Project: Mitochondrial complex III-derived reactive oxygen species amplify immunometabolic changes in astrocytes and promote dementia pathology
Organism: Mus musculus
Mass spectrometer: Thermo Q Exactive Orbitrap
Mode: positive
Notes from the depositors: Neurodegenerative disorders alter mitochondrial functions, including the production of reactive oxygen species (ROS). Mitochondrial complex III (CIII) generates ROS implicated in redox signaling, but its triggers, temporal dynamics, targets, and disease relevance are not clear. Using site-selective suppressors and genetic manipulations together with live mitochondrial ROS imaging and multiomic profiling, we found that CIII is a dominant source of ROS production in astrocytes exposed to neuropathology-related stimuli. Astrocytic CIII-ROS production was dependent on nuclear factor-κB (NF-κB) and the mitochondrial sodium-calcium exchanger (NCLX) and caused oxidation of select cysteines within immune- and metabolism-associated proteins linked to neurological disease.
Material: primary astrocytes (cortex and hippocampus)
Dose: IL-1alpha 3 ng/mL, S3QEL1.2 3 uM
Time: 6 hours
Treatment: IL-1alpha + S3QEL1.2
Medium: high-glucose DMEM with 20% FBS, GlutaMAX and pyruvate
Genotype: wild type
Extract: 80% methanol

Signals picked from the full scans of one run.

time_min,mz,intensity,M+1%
6.71,190.086,6.0e5,13
6.74,166.092,6.0e5,-
6.76,81.045,1.3e6,-
6.80,133.105,1.6e6,-
6.82,86.096,2.9e6,-
6.86,123.055,7.5e5,-
6.88,79.021,7.9e5,-
6.92,83.060,4.8e6,-
6.94,204.123,5.2e7,10
6.94,173.128,2.1e6,10
6.94,255.118,1.9e6,14
6.94,106.086,1.2e6,5
6.94,175.119,4.5e5,8
6.96,132.102,1.3e8,7
6.96,86.096,1.1e7,6
6.96,345.186,8.5e5,24
6.96,416.260,6.8e5,37
6.96,176.065,6.1e5,-
6.96,133.099,5.2e5,7
6.96,326.192,5.0e5,23
6.98,130.086,6.7e5,8
6.98,104.070,4.7e5,-
7.00,118.086,4.4e7,-
7.00,132.096,7.7e5,-
7.00,132.106,6.7e5,9
7.04,81.045,1.3e6,-
7.04,126.055,5.4e5,-
7.06,83.060,4.7e6,-
7.06,136.062,4.4e5,-
7.08,114.091,9.6e5,-
7.08,118.090,5.8e5,10
7.12,118.086,7.7e7,0
7.12,176.139,9.3e6,8
7.12,119.089,4.4e6,3
7.12,140.068,1.1e6,6
7.14,220.118,6.3e6,10
7.17,242.099,2.0e6,10
7.21,291.069,1.1e6,12
7.21,315.166,6.3e5,14
7.23,137.046,1.1e6,6
7.23,277.100,7.8e5,-
7.27,248.149,2.3e6,13
7.27,132.097,6.0e5,-
7.27,104.070,4.9e5,-
7.29,86.096,1.0e7,5
7.29,198.087,5.0e6,8
7.29,132.107,8.0e5,7
7.29,326.192,4.3e5,25
7.31,416.260,7.4e5,32
7.31,345.186,7.0e5,25
7.31,438.242,4.8e5,27
7.33,132.102,1.1e8,0
7.33,133.105,7.9e6,3
7.39,86.096,1.1e7,5
7.41,162.076,1.3e6,6
7.50,205.055,5.8e5,-
7.65,83.060,3.7e6,-
7.69,205.097,1.0e7,12
7.69,188.070,5.0e6,12
7.71,83.060,3.7e6,-
7.73,150.058,2.6e7,0
7.73,151.061,1.4e6,2
7.73,204.134,1.0e6,9
7.75,133.032,3.6e6,6
7.75,104.053,9.7e5,4
7.75,232.048,8.9e5,12
7.80,254.030,5.3e5,15
7.80,141.066,4.6e5,7
7.82,83.060,3.7e6,-
7.84,183.061,6.6e5,-
7.99,203.139,5.6e5,9
8.03,236.038,8.3e5,12
8.03,148.097,4.9e5,6
8.17,72.081,1.4e6,-
8.22,263.085,9.6e5,14
8.28,118.086,5.8e7,0
8.28,119.089,3.4e6,2
8.28,72.081,3.0e6,5
8.28,241.103,1.8e6,12
8.28,317.155,4.3e5,20
8.30,83.060,3.3e6,-
8.30,159.113,5.1e5,10
8.32,170.092,3.5e6,8
8.32,124.087,5.6e5,-
8.36,116.071,2.7e7,0
8.36,83.060,3.2e6,-
8.36,117.074,1.6e6,8
8.38,239.087,5.2e5,12
8.40,165.051,9.3e6,-
8.42,123.055,7.5e5,-
8.44,104.107,2.4e6,-
8.55,104.107,1.5e7,-
8.68,199.001,1.1e6,6
8.68,136.062,6.8e5,-
8.68,206.027,6.2e5,9
8.68,207.078,4.8e5,-
8.68,95.060,4.4e5,-
8.72,104.107,2.1e7,-
8.77,83.060,3.7e6,-
8.79,162.112,1.7e7,8
8.79,160.133,2.2e6,8
8.81,146.117,2.8e6,7
8.85,136.062,1.3e6,-
8.93,104.107,1.2e8,5
8.93,126.055,6.3e5,-
8.95,182.081,2.9e7,10
8.95,165.051,1.0e7,4
8.95,206.077,4.9e6,-
8.95,136.076,3.1e6,8
8.95,265.111,2.8e6,13
8.95,165.054,2.8e6,10
8.95,263.061,2.3e6,13
8.95,225.072,1.5e6,10
8.95,166.051,1.2e6,13
8.95,199.001,1.0e6,9
8.95,123.044,7.3e5,9
8.95,208.075,6.9e5,11
8.95,305.098,6.2e5,22
8.95,384.113,6.0e5,26
8.95,124.024,5.2e5,13
8.95,147.044,4.6e5,8
8.95,119.049,4.5e5,9
9.00,104.107,8.9e7,7
9.08,139.050,6.1e5,8
9.19,165.051,6.8e6,-
9.19,83.060,3.2e6,-
9.19,170.092,2.5e6,9
9.19,176.139,4.9e5,7
9.23,83.060,3.2e6,-
9.25,118.086,8.7e6,-
9.25,175.108,1.0e6,8
9.32,83.060,2.7e6,-
9.34,205.068,1.3e6,7
9.34,265.076,6.6e5,15
9.36,83.060,2.7e6,-
9.41,165.051,4.9e6,-
9.45,130.086,1.3e6,6
9.56,104.070,2.1e6,5
9.58,89.107,4.6e5,-
9.63,263.061,2.1e6,15
9.65,234.077,1.2e6,7
9.65,203.052,9.2e5,7
9.65,105.042,7.1e5,5
9.65,391.101,5.3e5,14
9.75,280.091,9.4e7,9
9.75,296.065,7.0e6,8
9.75,83.060,5.9e6,-
9.75,269.094,4.2e6,27
9.75,221.018,8.7e5,-
9.75,230.575,7.9e5,-
9.75,468.141,5.2e5,14
9.77,184.073,1.1e6,3
9.77,340.100,6.9e5,18
9.77,114.066,6.5e5,-
9.77,162.076,5.5e5,-
9.77,175.119,4.8e5,-
9.77,199.001,4.5e5,-
9.77,147.076,4.3e5,-
9.79,336.087,5.3e5,-
9.81,258.110,2.7e8,-
9.81,526.197,2.6e7,49
9.81,537.194,2.0e7,17
9.81,397.646,7.5e6,42
9.81,654.748,4.5e6,34
9.81,260.114,3.5e6,-
9.81,665.745,1.1e6,-
9.81,259.107,1.1e6,-
9.81,124.999,4.3e5,-
9.85,515.212,1.1e7,16
9.85,258.121,1.3e6,-
9.85,258.128,7.8e5,-
9.85,316.162,5.5e5,-
9.87,259.113,2.4e7,-
9.87,132.066,9.7e6,7
9.87,104.107,2.5e6,-
9.87,655.249,2.3e6,30
9.87,794.296,2.1e6,24
9.87,258.095,2.0e6,-
9.87,81.045,1.6e6,-
9.87,258.099,1.1e6,-
9.87,553.168,9.9e5,-
9.87,528.199,6.0e5,-
9.87,537.697,5.8e5,-
9.87,666.247,4.7e5,-
9.87,783.298,4.4e5,66
9.91,389.179,6.5e6,10
9.91,463.180,2.0e6,43
9.91,411.161,1.6e6,13
9.91,668.264,7.4e5,17
9.91,270.092,5.6e5,-
9.91,247.128,5.6e5,-
9.93,133.074,1.7e6,-
9.93,102.055,1.1e6,-
9.93,154.058,1.1e6,-
9.97,263.146,1.9e6,9
9.97,132.081,8.6e5,-
9.99,129.066,3.3e6,-
9.99,154.058,1.6e6,5
9.99,157.074,6.2e5,-
10.01,132.077,1.8e8,5
10.01,90.055,1.5e7,3
10.01,133.074,1.8e6,5
10.01,168.076,9.1e5,-
10.01,136.048,6.7e5,-
10.01,399.137,5.8e5,17
10.01,200.072,5.3e5,18
10.05,74.060,3.1e6,4
10.05,104.107,1.6e6,-
10.05,132.102,8.4e5,-
10.06,120.065,1.0e8,0
10.06,102.055,7.6e6,-
10.06,129.066,4.8e6,5
10.06,121.069,4.6e6,14
10.06,157.074,3.6e6,-
10.06,156.082,1.9e6,-
10.06,179.062,6.9e5,-
10.06,217.129,6.5e5,11
10.06,194.032,5.6e5,-
10.06,380.152,5.6e5,19
10.06,441.155,4.4e5,33
10.06,230.095,4.3e5,-
10.08,90.055,5.3e7,4
10.08,91.058,1.8e6,-
10.10,83.060,5.9e6,-
10.10,131.081,2.1e6,-
10.10,95.060,7.3e5,-
10.12,380.165,1.5e7,14
10.12,110.071,1.2e7,9
10.12,74.060,3.1e6,-
10.12,418.121,8.4e5,14
10.12,161.092,7.9e5,-
10.12,120.070,7.8e5,11
10.12,120.062,5.4e5,-
10.12,521.193,5.1e5,31
10.12,121.062,4.4e5,-
10.14,156.077,3.9e8,7
10.14,90.055,5.1e7,4
10.14,402.147,1.3e7,15
10.14,157.074,4.4e6,6
10.14,82.052,7.4e5,-
10.14,120.061,6.6e5,-
10.14,175.119,5.3e5,-
10.14,260.123,4.3e5,-
10.16,203.052,2.2e6,8
10.16,89.107,9.0e5,-
10.16,390.105,7.5e5,-
10.16,247.057,7.3e5,-
10.16,269.039,4.9e5,-
10.18,178.058,9.8e6,-
10.18,391.101,3.1e6,15
10.18,114.091,9.7e5,-
10.18,130.086,7.8e5,-
10.18,244.079,5.9e5,-
10.18,98.071,5.7e5,-
10.18,119.089,4.6e5,17
10.18,511.155,4.3e5,26
10.20,105.042,7.9e5,-
10.20,251.054,7.4e5,14
10.20,72.081,4.4e5,-
10.20,171.112,4.4e5,13
10.22,335.094,1.3e6,13
10.22,196.064,8.5e5,-
10.22,407.075,4.4e5,-
10.24,234.077,1.2e6,-
10.24,189.123,9.7e5,8
10.26,229.118,2.2e6,-
10.26,146.092,7.0e5,-
10.28,110.027,1.1e7,3
10.28,92.016,5.1e5,-
10.30,104.070,1.1e6,4
10.30,304.100,5.0e5,-
10.32,169.058,5.9e6,5
10.32,163.133,3.2e6,-
10.32,114.091,1.0e6,-
10.32,126.055,7.5e5,8
10.32,84.044,6.6e5,-
10.32,235.041,6.2e5,-
10.32,185.032,5.9e5,10
10.32,128.017,5.8e5,-
10.34,83.060,4.3e6,-
10.34,131.053,1.9e6,-
10.38,293.145,5.9e5,-
10.38,522.120,4.7e5,-
10.40,101.071,6.4e6,-
10.40,110.071,1.6e6,-
10.40,131.118,9.7e5,7
10.40,127.025,9.3e5,-
10.40,103.086,5.9e5,-
10.42,290.134,6.9e6,-
10.42,282.118,3.4e6,10
10.42,167.048,3.0e6,7
10.42,773.076,7.0e5,27
10.42,523.048,6.9e5,-
10.42,147.062,4.3e5,-
10.44,711.068,7.5e6,-
10.44,251.036,2.2e6,-
10.44,444.056,1.6e6,-
10.44,499.056,1.3e6,-
10.44,552.059,9.9e5,-
10.44,553.058,8.2e5,-
10.44,716.061,7.1e5,-
10.44,387.035,6.3e5,-
10.44,551.061,5.3e5,-
10.46,258.109,7.9e7,7
10.46,126.022,4.5e7,0
10.46,132.076,3.9e7,4
10.46,120.065,1.4e7,-
10.46,84.044,1.3e7,-
10.46,118.086,8.1e6,-
10.46,338.049,2.8e6,-
10.46,178.071,2.4e6,5
10.46,340.047,2.3e6,-
10.46,252.107,1.5e6,-
10.46,143.049,1.3e6,-
10.46,177.043,1.1e6,-
10.46,285.046,9.3e5,-
10.46,114.066,8.6e5,-
10.46,180.086,8.5e5,-
10.46,179.040,8.3e5,-
10.46,234.097,6.4e5,-
10.46,287.043,5.9e5,-
10.46,198.097,5.4e5,-
10.46,283.049,4.4e5,-
10.48,147.076,1.1e9,0
10.48,130.050,3.8e8,0
10.48,148.079,6.3e7,1
10.48,131.053,2.1e7,10
10.48,336.052,1.5e6,-
10.48,291.137,7.7e5,23
10.48,144.982,6.2e5,-
10.48,501.066,4.4e5,-
10.50,171.076,3.3e7,8
10.50,713.066,9.2e6,11
10.50,717.060,4.3e6,7
10.50,446.053,1.8e6,-
10.50,448.050,1.2e6,-
10.50,342.044,1.0e6,-
10.50,393.050,6.8e5,-
10.50,442.059,5.7e5,-
10.50,398.032,4.9e5,-
10.50,450.047,4.3e5,-
10.52,709.072,4.0e6,11
10.52,130.046,2.0e6,-
10.52,310.113,1.7e6,-
10.52,497.059,1.2e6,-
10.52,707.075,1.1e6,-
10.52,712.066,1.0e6,-
10.52,391.053,8.3e5,-
10.52,554.056,8.3e5,37
10.52,721.054,6.1e5,-
10.52,225.053,6.0e5,-
10.52,274.092,5.7e5,-
10.52,503.050,5.5e5,-
10.52,292.102,5.0e5,-
10.54,101.071,8.8e6,5
10.54,118.086,5.6e6,-
10.54,83.060,4.9e6,-
10.54,147.086,1.5e6,-
10.54,175.119,1.3e6,-
10.54,184.073,1.2e6,-
10.54,85.048,6.3e5,-
10.54,147.091,5.5e5,-
10.54,147.060,4.3e5,-
10.56,90.055,7.3e6,-
10.56,169.985,5.5e5,-
10.58,258.109,2.9e7,8
10.58,132.076,1.2e7,-
10.58,104.070,2.7e6,4
10.58,194.009,5.6e5,-
10.62,170.057,1.1e6,-
10.64,318.129,6.2e5,18
10.68,76.039,1.2e6,-
10.69,83.060,3.8e6,-
10.72,118.086,6.7e6,-
10.72,90.055,3.0e6,-
10.72,84.044,2.6e6,-
10.72,101.071,1.9e6,-
10.72,104.070,1.8e6,-
10.74,76.039,6.4e6,-
10.74,133.061,5.0e6,5
10.76,120.065,6.3e6,4
10.76,266.123,4.7e5,14
10.78,76.039,9.7e6,-
10.78,332.561,3.9e6,23
10.78,123.055,2.4e6,6
10.80,664.115,5.1e6,24
10.80,90.055,1.7e6,-
10.80,163.071,1.5e6,-
10.80,117.066,1.1e6,-
10.80,686.097,6.1e5,29
10.82,227.113,6.2e6,9
10.82,284.079,1.4e6,11
10.83,309.129,1.6e7,12
10.83,106.050,1.4e7,-
10.83,216.063,1.4e7,5
10.83,118.061,4.8e6,3
10.83,198.052,6.9e5,-
10.83,291.118,4.4e5,-
10.85,136.062,1.1e7,5
10.85,258.110,6.7e6,8
